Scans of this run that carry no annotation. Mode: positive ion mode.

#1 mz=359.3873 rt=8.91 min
intense [over 30%]: [107.0867 108.0748 120.0838 135.0697 143.0828 156.0269 159.0717 159.1037 161.0966 165.0789 176.0763 193.0520 197.1146 199.0632 204.0674 207.0267 209.0695 213.0646 231.1099 324.1798]

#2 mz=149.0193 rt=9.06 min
intense [over 30%]: [109.8581]

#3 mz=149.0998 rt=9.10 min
intense [over 30%]: [121.0322 121.0392 121.0462]
moderate [5 to 30%]: [125.1541]

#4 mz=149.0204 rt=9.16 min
intense [over 30%]: [125.0972]

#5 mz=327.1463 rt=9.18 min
intense [over 30%]: [96.9858 96.9921 97.0046 97.0108 97.0171 97.0546 97.0609 97.0671 119.0838 122.0895 122.0965 133.0475 133.0549 133.0622 145.0801 145.0878 161.0966 162.0896 162.0977 195.1046 195.1135 199.1260 199.1349 213.0183 213.0275 246.0881 253.1722 253.1823]

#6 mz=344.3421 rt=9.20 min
intense [over 30%]: [102.0860 120.0978 239.1733]
moderate [5 to 30%]: [109.1205 119.0838 121.0951 122.0895 125.0049 155.1476 162.8992 166.1168 197.1235 264.9990 287.0903 300.3138]

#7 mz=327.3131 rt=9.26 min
intense [over 30%]: [95.0442 95.0504 97.0171 97.0233 97.0296 105.0656 107.0867 123.0387 123.0458 131.0770 131.0843 131.0915 145.0878 159.1117 159.1197 179.0723 179.0807 201.0394 201.0484 201.1385 209.1246 209.1337 231.1002 231.1099 253.2025 253.2126 268.0057 268.0161]

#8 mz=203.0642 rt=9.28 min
intense [over 30%]: [105.0330 105.0656 115.0571 118.0396 119.0283 121.0601 128.0625 131.0479 132.0531 133.0622 157.0438 185.0449]
moderate [5 to 30%]: [106.0116 116.0539 141.0617]

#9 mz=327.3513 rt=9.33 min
intense [over 30%]: [95.0318 95.0380 97.0609 97.0671 97.0734 121.0252 121.0322 121.0462 121.0532 128.9624 131.0770 131.0843 157.0916 157.0995 159.1197 177.0891 177.0975 183.0632 189.0578 189.1189 189.1277 207.1363 215.0810 215.0903 216.0508 227.1300 265.9614 265.9717]

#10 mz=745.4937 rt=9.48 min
intense [over 30%]: [102.1181 102.1245 102.1309 214.0019 214.0112 214.0205 214.0298 218.0062 285.2531 298.3359 367.1758 367.1880 411.6622 411.6880 411.7653 479.2660 649.8525 649.8849 649.9821]
moderate [5 to 30%]: [129.0995 129.1067 143.0752 169.1180 194.1212 217.9968 298.3469 355.0710 479.2521]

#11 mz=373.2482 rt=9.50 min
intense [over 30%]: [97.0609 97.0671 105.0656 109.0343 109.0873 109.0939 109.1006 119.0699 119.0768 135.0771 138.0830 165.0462 165.0544 173.1307 173.1391 177.0891 177.1736 177.1820 192.9461 192.9549 211.1315 231.1582 231.1678 246.1379 246.1479 253.9610 269.9744 269.9848]

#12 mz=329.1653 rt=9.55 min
intense [over 30%]: [97.0233 97.0296 101.0555 109.0939 109.1006 119.0768 119.0837 119.0907 131.0770 133.0622 133.0695 134.1045 134.1118 157.0597 187.0894 187.0981 187.1068 187.1154 213.1388 226.2312 226.2407]
moderate [5 to 30%]: [101.0491 123.0528 131.0842 145.0954 172.0960 199.1260 213.1295]

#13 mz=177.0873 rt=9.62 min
intense [over 30%]: [105.0395 105.0460 105.0525 147.0758 147.0835 147.0912 147.0989]

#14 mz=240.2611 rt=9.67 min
intense [over 30%]: [95.0752 95.0814 95.0876 96.9545 96.9608 97.9639 97.9702 102.1181 102.1245 102.1309 103.1217 103.1282 103.1346 105.0656 105.0721 109.1138 150.0716 150.0794 158.0959 158.1039 158.1119 158.1199 159.1197 159.1277 170.1105 178.9533 185.1140 185.1226]

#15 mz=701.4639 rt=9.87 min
intense [over 30%]: [102.1181 177.0721 177.0806 177.0890 178.1301 227.1300 273.1245 273.1350 273.1455 273.1560 291.1507 291.1615 339.1689 339.1806 339.1923 357.2044 367.1636 411.6622 411.6879 411.7653 649.8525 649.8848 649.9496 649.9820]
moderate [5 to 30%]: [227.1396 273.1665 339.2040 478.1265]

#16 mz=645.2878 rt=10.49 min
intense [over 30%]: [95.0814 97.0608 97.0671 107.0867 114.1257 177.0806 177.0890 177.0975 180.0850 214.9972 217.1818 264.2758 265.1127 265.1230 289.1169 309.0490 309.0602 367.1636 389.2326 411.6621 411.6879 411.7652 445.2439 445.2573 457.2916 579.3143 579.3296]
moderate [5 to 30%]: [95.0875]

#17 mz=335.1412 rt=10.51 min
intense [over 30%]: [135.1140 158.9755 158.9835 158.9915 158.9995 159.0075 227.0438]
moderate [5 to 30%]: [95.0504 95.0999 95.1061 111.0729 111.0796 123.1162 127.0726 135.0770 135.1066 135.1213 149.0929 157.9921 158.9675 159.0155 160.9193 169.9863 174.9656 178.0708 178.0792 227.0343 227.0534]

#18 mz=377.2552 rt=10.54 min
intense [over 30%]: [97.0984 102.1180 102.1245 102.1309 109.0873 109.0939 109.1006 109.1072 109.1138 126.0936 126.1008 133.0841 133.0915 133.0988 140.9787 140.9862 147.1066 147.1143]
moderate [5 to 30%]: [97.0921 103.1346 136.1050 149.0231 152.1404 152.1483 190.1684 196.0193 206.9901 301.0405]

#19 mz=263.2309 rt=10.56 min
intense [over 30%]: [98.0519 98.0582 102.9025 105.0655 109.1006 116.9656 117.9498 119.0837 121.0951 130.9606 133.0915 136.0679 141.0692 161.1208 162.1300 166.0759 193.0960 193.1490 260.1928]

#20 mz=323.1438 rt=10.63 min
intense [over 30%]: [95.0875 95.0937 97.0608 97.0671 97.0984 97.1046 98.9407 98.9470 102.1245 102.1309 109.0939 109.1006 109.1072 135.0697 135.0770 147.1143 149.0619 149.0697 156.9801 156.9881 161.9683 170.9897 175.1421 175.9583 180.1020 201.9680 203.0706 219.1893]

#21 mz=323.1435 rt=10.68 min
intense [over 30%]: [97.1046 97.1109 114.9549 121.0252 139.0024 142.9841 142.9916 142.9992 143.0676 143.0752 145.0495 145.0571 155.9793 155.9872 168.9693 168.9776 179.1317 179.1402 185.0362 186.2303 193.0254 193.0343 193.0431 195.0957 195.1046 208.0055 208.0147 271.1234]

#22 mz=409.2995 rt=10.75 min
intense [over 30%]: [102.1309 131.0842 133.0988 173.0889 363.2555]
moderate [5 to 30%]: [107.0801 109.1006 112.0859 121.0951 123.1091 151.0691 159.1037 171.0229 190.1596 198.1324 237.1542 239.1438 273.1769 364.2487 372.1211]

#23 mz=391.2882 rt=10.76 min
intense [over 30%]: [95.0752 95.0814 95.0875 97.0233 111.0863 111.0930 119.0768 119.0837 121.0951 121.1020 134.0971 134.1045 141.0843 150.0327 150.0405 157.0120 157.0199 178.0538 195.0779 195.0868 195.0957 197.1413 204.0674 221.1022 250.1597 250.1697 261.1567 293.1915]

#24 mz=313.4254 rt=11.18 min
intense [over 30%]: [95.0813 95.0875 102.1180 102.1245 102.1309 102.1373]
moderate [5 to 30%]: [95.0751 95.0937 101.0108 107.0735 107.0801 111.1064 111.1131 111.1198 113.1035 118.0602 118.0671 135.1139 165.0135 177.1566 177.1651 210.1360 210.1452 213.1665 215.1555 215.1648 241.0726 241.0825]

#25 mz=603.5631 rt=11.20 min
intense [over 30%]: [95.0751 95.0813 102.1180 102.1245 105.0525 109.1006 165.0788 165.0870 165.0951 179.1487 199.0542 199.0632 199.0721 234.0542 234.0639 285.0815 285.0922 285.1029 313.2613 313.2725 313.2838 321.1223 337.1600 337.1717 395.1692 395.1818 411.6621 411.6879]

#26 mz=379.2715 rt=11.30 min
intense [over 30%]: [95.0751 95.0813 95.0875 95.0937 97.0984 102.1180 102.1245 102.1309 109.1005 121.0881 121.0950 121.1020 133.0988 135.1066 135.1139 225.1434 225.1530 252.1727 252.1828]
moderate [5 to 30%]: [95.0690 97.1046 109.1072 121.1090 133.0914 143.0752 151.1394 181.1006 252.1929]

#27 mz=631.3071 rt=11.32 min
intense [over 30%]: [102.1245 199.0632 273.1349 274.1435 326.1380 327.1596 339.2858 369.1743 411.6621 411.6879 411.7652 423.2104 628.4502 631.3033]
moderate [5 to 30%]: [123.1232 231.0905 285.1029 300.8532 328.1483 391.1897]

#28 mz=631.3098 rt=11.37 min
intense [over 30%]: [107.0801 107.0867 135.0844 135.0918 153.1133 153.1212 153.1290 153.1369 268.9526 321.1565 325.1409 325.1524 327.1366 327.1481 339.2624 339.2741 339.2858 365.1947 365.2069 369.1865 369.1987 411.3014 411.6621 411.6878 411.7652 443.2360 521.4204 631.3033]

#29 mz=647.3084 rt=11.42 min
intense [over 30%]: [411.6621 411.6878 439.1938 441.2192]
moderate [5 to 30%]: [102.1245 107.0735 113.0562 230.0683 260.1620 276.1240 327.1366 343.2396 369.2109 370.2122 391.1771 407.2797 411.7652 440.2193 457.2101 492.8896 528.6384]

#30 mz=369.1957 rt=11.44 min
intense [over 30%]: [109.1005 110.0579 151.0067 155.9713 157.1074 158.9595 168.0130 181.0408 182.0248 203.9585 255.1871 257.0674]
moderate [5 to 30%]: [114.9481 167.0266 227.8867 253.0105 257.1387]

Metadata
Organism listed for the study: Fungi
Mass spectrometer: micrOTOF
Preparation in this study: Crude extracts of fungal pure cultures analysed by UPLC-HR-ESI-MS/MS on a micrOTOF instrument.
Sample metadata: method: UPLC-HR-ESI-MS/MS micrOTOF; material: crude extract of pure culture; setting: root endosphere of plants, Europe
Dataset: Metabolomics-based chemotaxonomy of root endophytic fungi - UPLC-HR-ESI-MS/MS dataset
Tags: Endophytes, Fungi
MassIVE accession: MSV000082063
